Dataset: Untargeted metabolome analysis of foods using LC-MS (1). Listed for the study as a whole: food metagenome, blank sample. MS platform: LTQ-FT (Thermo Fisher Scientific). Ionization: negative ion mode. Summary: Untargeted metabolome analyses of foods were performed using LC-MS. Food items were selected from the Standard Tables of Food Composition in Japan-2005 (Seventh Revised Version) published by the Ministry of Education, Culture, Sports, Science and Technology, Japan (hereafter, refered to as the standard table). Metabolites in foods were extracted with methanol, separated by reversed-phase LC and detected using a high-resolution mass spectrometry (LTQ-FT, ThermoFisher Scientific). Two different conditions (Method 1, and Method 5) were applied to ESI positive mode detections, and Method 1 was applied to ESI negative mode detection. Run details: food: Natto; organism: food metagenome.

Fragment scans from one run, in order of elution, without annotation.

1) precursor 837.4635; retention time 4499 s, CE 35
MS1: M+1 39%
m/z 457.4306 (rel. 6), 559.4375 (rel. 6), 615.5875 (rel. 10), 733.4894 (rel. 23), 776.6216 (rel. 3), 777.5181 (rel. 23), 792.6958 (rel. 2), 795.5050 (rel. 100), 818.4893 (rel. 2).

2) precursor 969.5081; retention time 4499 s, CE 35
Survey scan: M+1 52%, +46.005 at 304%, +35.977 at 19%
m/z 465.2561 (rel. 11), 466.5009 (rel. 11), 485.4079 (rel. 21), 486.4122 (rel. 10), 553.5648 (rel. 23), 554.6642 (rel. 24), 625.5053 (rel. 11), 643.4131 (rel. 62), 644.5399 (rel. 26), 761.3901 (rel. 15), 762.4286 (rel. 16), 779.4310 (rel. 11), 780.4343 (rel. 8), 823.5945 (rel. 17), 866.7333 (rel. 13), 907.4491 (rel. 43), 908.4545 (rel. 33), 923.4210 (rel. 24), 925.6190 (rel. 12), 926.6591 (rel. 8), 951.5543 (rel. 100), 952.5417 (rel. 77).

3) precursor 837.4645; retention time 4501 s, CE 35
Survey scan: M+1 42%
m/z 457.3972 (rel. 10), 559.4399 (rel. 4), 615.4966 (rel. 13), 733.5677 (rel. 31), 751.4797 (rel. 4), 777.1127 (rel. 13), 777.7360 (rel. 24), 795.5241 (rel. 100), 819.3903 (rel. 3).

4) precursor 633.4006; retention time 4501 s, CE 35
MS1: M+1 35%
m/z 339.0518 (rel. 9), 409.2592 (rel. 12), 425.4246 (rel. 16), 427.5049 (rel. 8), 437.4189 (rel. 93), 457.4313 (rel. 61), 461.4822 (rel. 9), 470.5082 (rel. 7), 471.4073 (rel. 12), 473.2520 (rel. 9), 497.4987 (rel. 13), 533.2635 (rel. 17), 535.7313 (rel. 9), 553.3203 (rel. 7), 557.4801 (rel. 9), 573.4734 (rel. 22), 574.8487 (rel. 9), 575.5439 (rel. 12), 589.2896 (rel. 17), 614.5690 (rel. 10), 615.4726 (rel. 100), 624.3428 (rel. 16).

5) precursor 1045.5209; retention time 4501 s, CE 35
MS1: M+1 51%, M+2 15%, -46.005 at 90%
m/z 633.0806 (rel. 12), 674.1620 (rel. 6), 688.8704 (rel. 10), 689.7049 (rel. 13), 745.4031 (rel. 10), 816.5911 (rel. 13), 829.4955 (rel. 9), 838.5458 (rel. 7), 862.7972 (rel. 9), 931.6727 (rel. 8), 946.0602 (rel. 13), 958.7722 (rel. 6), 973.7001 (rel. 7), 1000.7915 (rel. 100), 1001.6074 (rel. 45), 1005.8184 (rel. 58), 1009.3092 (rel. 5), 1011.5059 (rel. 8), 1015.9751 (rel. 35), 1026.5214 (rel. 8), 1027.3574 (rel. 29), 1030.2656 (rel. 64).

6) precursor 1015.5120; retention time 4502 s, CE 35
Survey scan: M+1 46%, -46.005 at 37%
m/z 458.1516 (rel. 9), 572.7837 (rel. 15), 611.5370 (rel. 7), 616.6852 (rel. 7), 617.4769 (rel. 9), 657.9572 (rel. 9), 660.1725 (rel. 11), 672.6312 (rel. 9), 760.3499 (rel. 19), 774.6896 (rel. 16), 800.7944 (rel. 7), 841.3990 (rel. 8), 864.4006 (rel. 8), 887.5590 (rel. 16), 893.2705 (rel. 10), 910.7291 (rel. 8), 924.8232 (rel. 8), 925.9816 (rel. 13), 940.5869 (rel. 11), 971.8047 (rel. 19), 972.8921 (rel. 39), 998.4127 (rel. 100).

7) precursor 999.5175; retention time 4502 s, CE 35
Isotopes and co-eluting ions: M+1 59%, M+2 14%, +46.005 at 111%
m/z 467.3321 (rel. 8), 479.4571 (rel. 16), 499.3827 (rel. 11), 567.4532 (rel. 100), 595.3378 (rel. 4), 639.4965 (rel. 53), 657.4916 (rel. 48), 675.5972 (rel. 10), 775.5092 (rel. 27), 793.4052 (rel. 7), 819.3965 (rel. 6), 837.6080 (rel. 48), 892.3163 (rel. 4), 937.5905 (rel. 35), 939.4987 (rel. 5), 953.4727 (rel. 8), 955.0582 (rel. 34), 955.8784 (rel. 14), 963.3715 (rel. 5), 969.6849 (rel. 6), 980.7378 (rel. 14), 981.4133 (rel. 80).

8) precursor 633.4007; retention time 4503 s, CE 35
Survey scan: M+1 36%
m/z 419.3534 (rel. 5), 425.4632 (rel. 14), 437.3658 (rel. 53), 457.4803 (rel. 100), 462.5633 (rel. 9), 467.7693 (rel. 8), 470.4874 (rel. 6), 479.4020 (rel. 7), 489.5001 (rel. 5), 497.6992 (rel. 10), 499.6022 (rel. 8), 504.4687 (rel. 14), 511.4908 (rel. 11), 527.6913 (rel. 5), 533.6002 (rel. 6), 557.3514 (rel. 14), 561.4634 (rel. 7), 573.3184 (rel. 14), 587.0516 (rel. 12), 588.5663 (rel. 8), 597.3654 (rel. 12), 615.5302 (rel. 66).

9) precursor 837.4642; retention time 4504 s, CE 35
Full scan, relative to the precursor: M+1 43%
m/z 457.4193 (rel. 7), 553.4793 (rel. 3), 559.1062 (rel. 2), 615.6163 (rel. 5), 733.4960 (rel. 22), 751.7758 (rel. 2), 776.5571 (rel. 2), 777.5576 (rel. 19), 795.5102 (rel. 100).

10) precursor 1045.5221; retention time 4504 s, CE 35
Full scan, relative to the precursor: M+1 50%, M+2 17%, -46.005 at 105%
m/z 321.2061 (rel. 12), 437.7915 (rel. 17), 485.8016 (rel. 15), 541.3989 (rel. 16), 566.4486 (rel. 11), 576.3492 (rel. 33), 633.3875 (rel. 26), 635.8629 (rel. 48), 643.1132 (rel. 32), 671.5995 (rel. 37), 674.1667 (rel. 28), 699.0607 (rel. 11), 827.9135 (rel. 17), 983.3263 (rel. 18), 984.9807 (rel. 30), 1000.1724 (rel. 75), 1001.0225 (rel. 46), 1001.8033 (rel. 49), 1014.1964 (rel. 65), 1015.3407 (rel. 15), 1026.5818 (rel. 60), 1027.6252 (rel. 100).

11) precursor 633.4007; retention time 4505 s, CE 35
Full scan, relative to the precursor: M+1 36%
m/z 426.3314 (rel. 7), 438.6509 (rel. 45), 453.2974 (rel. 7), 455.4608 (rel. 8), 456.5348 (rel. 13), 457.5241 (rel. 100), 468.4487 (rel. 10), 480.5886 (rel. 18), 481.5855 (rel. 10), 498.7073 (rel. 10), 499.6031 (rel. 32), 500.3481 (rel. 31), 503.4402 (rel. 9), 504.8773 (rel. 9), 528.6870 (rel. 8), 553.4846 (rel. 13), 557.3139 (rel. 7), 562.4320 (rel. 10), 574.5654 (rel. 7), 576.4260 (rel. 7), 615.4969 (rel. 74), 616.4499 (rel. 56).

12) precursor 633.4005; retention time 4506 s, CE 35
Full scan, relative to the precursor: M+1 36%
m/z 272.1067 (rel. 9), 326.3269 (rel. 5), 437.3660 (rel. 67), 453.5039 (rel. 10), 455.4135 (rel. 14), 457.4853 (rel. 100), 469.4791 (rel. 17), 479.4323 (rel. 5), 497.2853 (rel. 8), 499.4684 (rel. 23), 515.5659 (rel. 6), 527.5732 (rel. 14), 545.8135 (rel. 6), 552.7046 (rel. 7), 553.5488 (rel. 8), 557.5631 (rel. 20), 573.4938 (rel. 22), 589.2350 (rel. 7), 595.2079 (rel. 5), 597.4440 (rel. 9), 614.4649 (rel. 5), 615.3593 (rel. 100).
